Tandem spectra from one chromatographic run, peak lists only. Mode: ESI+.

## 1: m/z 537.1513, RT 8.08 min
S 30-100% | 296.0642, 537.1531
M 5-30% | 279.0612, 519.1403
W 0-5% | 263.0673, 280.0703, 297.0722, 419.0871, 449.1006, 475.1476, 477.2782

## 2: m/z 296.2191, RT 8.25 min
S 30-100% | 296.0605
M 5-30% | 296.2173
W 0-5% | 295.0492

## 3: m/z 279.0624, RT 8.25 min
S 30-100% | 222.9998, 241.0104, 279.0599

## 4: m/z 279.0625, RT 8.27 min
S 30-100% | 222.9996, 241.0102, 279.0609

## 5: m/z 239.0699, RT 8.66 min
S 30-100% | 239.0679
M 5-30% | 211.0748
W 0-5% | 105.0331, 183.0804, 193.0637

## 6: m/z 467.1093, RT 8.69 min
S 30-100% | 467.1085
M 5-30% | 149.0229, 150.0260, 318.1550, 319.1591, 369.1091, 391.0929, 449.1708
W 0-5% | 123.0418, 133.0287, 151.0290, 185.1530, 199.0759, 213.0161, 223.0759, 238.0953, 241.0863, 250.0922, 262.0962, 263.0986, 263.1264, 275.1061, 304.1384, 316.1419, 317.1469, 387.1378, 431.1222, 435.0847

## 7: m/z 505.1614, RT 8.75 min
S 30-100% | 263.0669, 429.1076, 505.1639
M 5-30% | 264.0755, 275.0671, 417.2976, 447.1166, 447.2697, 487.1516
W 0-5% | 125.8741, 149.0230, 149.9103, 237.1096, 261.1463, 277.0466, 287.2074, 291.1534, 293.0779, 319.1863, 389.0754, 391.2096, 416.0982, 443.3139, 445.2545, 448.0387, 461.1706, 487.3003

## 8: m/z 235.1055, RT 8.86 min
S 30-100% | 151.0387, 235.1055
M 5-30% | 111.0532

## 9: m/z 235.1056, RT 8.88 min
S 30-100% | 151.0387, 235.1056
M 5-30% | 111.0533

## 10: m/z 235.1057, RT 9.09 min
S 30-100% | 151.0386, 235.1056
M 5-30% | 111.0532

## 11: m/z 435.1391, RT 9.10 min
S 30-100% | 407.1180, 412.1227, 430.1339
M 5-30% | 347.2893, 375.2481, 377.2648, 389.1076, 394.1111, 435.1336
W 0-5% | 229.0302, 271.0766, 351.0687, 369.0790

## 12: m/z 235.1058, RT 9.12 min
S 30-100% | 151.0386, 235.1056
M 5-30% | 111.0532

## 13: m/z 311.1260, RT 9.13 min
S 30-100% | 142.9382, 311.1245
M 5-30% | 160.9484

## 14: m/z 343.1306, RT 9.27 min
S 30-100% | 343.1311
W 0-5% | 105.0333, 133.0647, 192.8120, 231.0753, 240.2312, 315.0649, 325.2158, 325.2544, 341.0549

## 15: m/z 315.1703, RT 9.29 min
S 30-100% | 154.1083, 170.0855, 315.1706
M 5-30% | 171.0890
W 0-5% | 114.9611, 153.1022, 155.1119, 186.1647

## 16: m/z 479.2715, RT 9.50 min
S 30-100% | 479.2682
M 5-30% | 292.1882, 347.1925, 459.1808
W 0-5% | 52.9902, 60.0362, 64.8929, 69.0449, 70.0718, 117.9970, 124.8978, 125.9681, 153.0519, 163.0387, 169.1356, 181.0826, 195.0981, 261.1319, 294.1595, 321.1667, 321.2411, 335.1743, 341.8573, 363.2148, 419.3116, 420.2646, 423.1555, 453.0099

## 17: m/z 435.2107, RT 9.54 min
S 30-100% | 146.9786, 235.0336, 335.1220, 435.2130
M 5-30% | 160.9579, 203.0434, 217.0233, 279.0598, 377.2640, 417.2993
W 0-5% | 146.9901

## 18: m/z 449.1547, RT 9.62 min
S 30-100% | 421.1329, 426.1377, 444.1490
M 5-30% | 243.0452, 271.0774, 383.0957, 403.1219, 408.1271
W 0-5% | 229.0293

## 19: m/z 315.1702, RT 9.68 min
S 30-100% | 154.1080, 170.0851, 315.1695
W 0-5% | 114.9607, 153.1015, 165.0537, 168.0248, 186.1646, 187.1113

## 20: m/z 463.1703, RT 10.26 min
S 30-100% | 435.1487, 440.1537, 458.1646
M 5-30% | 397.1106, 403.3169, 417.1379, 422.1430, 463.1725
W 0-5% | 379.1024

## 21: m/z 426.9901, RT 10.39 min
S 30-100% | 426.9905
M 5-30% | 315.1197
W 0-5% | 167.1038, 171.0049, 189.0153, 247.1478, 250.1350, 276.0321, 278.9013, 301.1404, 303.0200, 313.0401, 317.0347, 328.0637, 329.0681, 331.0506, 346.0736, 370.9280, 384.9428, 411.9669

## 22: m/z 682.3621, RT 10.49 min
S 30-100% | 525.1795, 581.2415
M 5-30% | 393.0839, 637.3040

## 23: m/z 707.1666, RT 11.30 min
S 30-100% | 707.1664
M 5-30% | 533.3754
W 0-5% | 55.0586, 61.9955, 64.0104, 71.0651, 71.8823, 78.0014, 103.9435, 115.1298, 141.8454, 160.8749, 196.9825, 197.0761, 211.0927, 270.8146, 295.3658, 364.1855, 423.1986, 519.3593, 565.0239, 684.2001, 691.0311

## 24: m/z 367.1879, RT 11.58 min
S 30-100% | 142.9381, 367.1870
M 5-30% | 160.9489

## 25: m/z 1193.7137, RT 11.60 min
S 30-100% | 1193.7111
M 5-30% | 118.8812, 129.0539, 145.8641, 152.0943, 166.1311, 201.1117, 284.2185, 302.8853, 313.2341, 401.2160, 481.2729, 535.3206, 559.7969, 681.3740, 682.3786, 686.1719, 687.6459, 735.4146, 823.8696, 998.6664, 1082.5477, 1092.6069, 1165.9011
W 0-5% | 60.9164

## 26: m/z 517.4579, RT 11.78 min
S 30-100% | 459.4159, 517.4543

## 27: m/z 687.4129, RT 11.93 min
S 30-100% | 687.4124
W 0-5% | 481.2466, 482.2488

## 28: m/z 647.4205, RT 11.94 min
S 30-100% | 535.2954, 591.3579, 647.4201
M 5-30% | 479.2329, 480.2366, 536.2986, 592.3612
W 0-5% | 423.1709

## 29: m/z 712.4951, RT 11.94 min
S 30-100% | 536.2982, 537.2999, 555.3124, 592.3638, 593.3641, 649.4261
M 5-30% | 102.1273, 121.0443, 166.9865, 212.7979, 247.8451, 286.2556, 298.1110, 364.2410, 451.8735, 480.2338, 481.2375, 498.2523, 499.2529, 503.0638, 523.4542, 539.9078, 553.3184, 554.3067, 559.4515, 576.1017, 648.4199, 669.7455

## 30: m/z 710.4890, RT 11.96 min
S 30-100% | 497.2428, 535.2947, 553.3043, 591.3574, 647.4190
M 5-30% | 479.2326, 495.2625, 609.3666

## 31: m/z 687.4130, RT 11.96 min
S 30-100% | 687.4118
M 5-30% | 91.0569, 167.0552, 239.0948, 356.0695, 359.0249, 360.0294, 361.0249, 362.0269
W 0-5% | 83.8974, 83.9020, 89.0104, 149.0438, 155.9448, 195.0336, 200.8909, 221.0828, 225.0428, 240.0964, 241.0920, 285.0067, 300.0629, 328.0007, 357.0673, 358.0643, 430.7305, 431.0891, 663.3018

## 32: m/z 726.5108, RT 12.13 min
S 30-100% | 497.2688, 512.2606, 513.2645, 568.3256, 569.3263, 625.3896
M 5-30% | 119.0851, 128.0535, 146.0648, 159.1862, 218.7755, 266.7560, 418.1266, 441.2081, 495.2576, 496.2681, 511.2600, 530.2657, 551.3171, 552.3239, 553.3321, 567.3201, 586.3215, 623.3610, 624.3799, 681.4388, 703.8908
W 0-5% | 355.0671

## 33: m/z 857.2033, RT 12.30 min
S 30-100% | 857.2020
W 0-5% | 57.9449, 71.8935, 130.0651, 231.1976, 387.7260, 466.0229

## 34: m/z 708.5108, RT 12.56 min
S 30-100% | 495.2641, 551.3275, 607.3890
M 5-30% | 439.1981
W 0-5% | 55.9765, 189.7936, 299.8093, 316.3898, 318.7921, 384.7297

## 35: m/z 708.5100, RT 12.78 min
S 30-100% | 495.2630, 551.3256, 607.3872
M 5-30% | 439.2003, 540.7899
W 0-5% | 60.8857, 86.1130, 167.7915, 233.8886, 233.9550, 360.2981, 367.7220, 514.2628

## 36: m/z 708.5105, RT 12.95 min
S 30-100% | 495.2632, 551.3254, 607.3866
M 5-30% | 64.0184, 149.1915, 149.9202, 149.9930, 150.9551, 168.0691, 439.2026
W 0-5% | 55.9360, 110.1220, 123.1076, 227.2011, 231.0233, 240.1289, 382.0089, 582.6276, 609.7453, 627.8859, 661.5954, 664.0911

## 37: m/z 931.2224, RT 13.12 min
S 30-100% | 931.2180
W 0-5% | 66.9911, 69.0711, 162.8692, 194.8260, 280.3253, 347.1677, 377.8502, 401.3739, 410.1625, 449.2004, 452.3612, 703.0290, 924.2838

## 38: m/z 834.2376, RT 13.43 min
S 30-100% | 91.0570, 167.0550, 225.0424, 239.0946, 299.0608, 300.0611, 301.0591, 355.0687, 356.0701, 357.0667, 359.0274
M 5-30% | 149.0440, 221.0840, 227.0398, 240.0942, 241.0899, 281.0529, 285.0079, 287.0093, 303.0204, 344.9764, 346.9719, 360.0280, 361.0251, 373.0787, 374.0819, 415.0356, 420.9922

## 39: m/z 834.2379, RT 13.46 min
S 30-100% | 91.0572, 167.0544, 225.0420, 239.0943, 299.0605, 300.0613, 301.0594, 355.0689, 356.0700, 357.0664, 359.0270
M 5-30% | 149.0436, 221.0834, 226.0406, 227.0388, 240.0948, 241.0929, 268.9773, 285.0083, 303.0194, 344.9746, 360.0261, 361.0231, 373.0782, 375.0786, 415.0324, 417.0329, 420.9898

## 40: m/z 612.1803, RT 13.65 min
S 30-100% | 91.0569, 167.0548, 239.0942, 299.0609, 301.0580, 355.0686, 356.0695, 357.0667
M 5-30% | 114.0727, 149.0446, 169.0517, 221.0836, 240.0948, 241.0909, 268.9777, 270.9745, 285.0082, 286.0091, 287.0097, 300.0607, 303.0192, 305.0172, 346.9736, 373.0786, 374.0789, 375.0772, 417.0345, 420.9916

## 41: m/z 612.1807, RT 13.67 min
S 30-100% | 91.0569, 239.0944, 299.0609, 355.0690, 356.0695, 357.0668
M 5-30% | 114.0729, 149.0444, 167.0550, 169.0513, 221.0837, 240.0954, 241.0914, 268.9777, 270.9742, 285.0083, 286.0095, 287.0091, 300.0618, 301.0582, 303.0191, 305.0182, 346.9738, 373.0788, 374.0782, 375.0775, 417.0328, 420.9921

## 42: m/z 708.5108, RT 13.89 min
S 30-100% | 495.2647, 551.3259, 607.3870
M 5-30% | 58.9286, 217.1203, 217.9743, 293.0727, 439.2006, 454.3716, 588.2988, 683.3443
W 0-5% | 89.0091, 144.8770, 331.0353

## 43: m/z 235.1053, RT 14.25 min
S 30-100% | 151.0384, 235.1055
M 5-30% | 111.0530
W 0-5% | 131.9738, 211.9273, 226.8933

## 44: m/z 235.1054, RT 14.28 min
S 30-100% | 151.0384, 235.1055
M 5-30% | 111.0530
W 0-5% | 211.9273, 226.8928

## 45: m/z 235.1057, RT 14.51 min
S 30-100% | 151.0386, 235.1057
M 5-30% | 111.0531

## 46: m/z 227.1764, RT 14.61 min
S 30-100% | 100.1115, 209.1643, 227.1748
W 0-5% | 199.0177, 199.0740, 216.8902

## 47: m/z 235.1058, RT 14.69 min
S 30-100% | 151.0385, 235.1057
M 5-30% | 111.0531

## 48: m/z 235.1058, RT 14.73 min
S 30-100% | 151.0385, 235.1058
M 5-30% | 111.0532

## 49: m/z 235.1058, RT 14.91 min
S 30-100% | 151.0386, 235.1058
M 5-30% | 111.0531

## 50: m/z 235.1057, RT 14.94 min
S 30-100% | 151.0385, 235.1057
M 5-30% | 111.0531

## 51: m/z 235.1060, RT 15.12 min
S 30-100% | 151.0384, 235.1056
M 5-30% | 111.0531

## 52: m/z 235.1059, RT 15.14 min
S 30-100% | 151.0385, 235.1057
M 5-30% | 111.0531
W 0-5% | 217.1567

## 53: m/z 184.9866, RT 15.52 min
S 30-100% | 65.9033, 74.9939, 84.0633, 93.0070, 114.9554, 115.9630, 116.9713, 122.1544, 132.9664, 142.1687, 142.9969, 143.1123, 157.0648, 161.9694, 175.0484

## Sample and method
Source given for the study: environmental samples
Mass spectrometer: LTQ Orbitrap Elite
Study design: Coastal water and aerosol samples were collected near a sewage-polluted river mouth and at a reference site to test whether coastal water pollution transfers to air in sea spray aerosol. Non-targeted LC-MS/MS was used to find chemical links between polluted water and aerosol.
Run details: material: sea spray aerosol on filter
Study: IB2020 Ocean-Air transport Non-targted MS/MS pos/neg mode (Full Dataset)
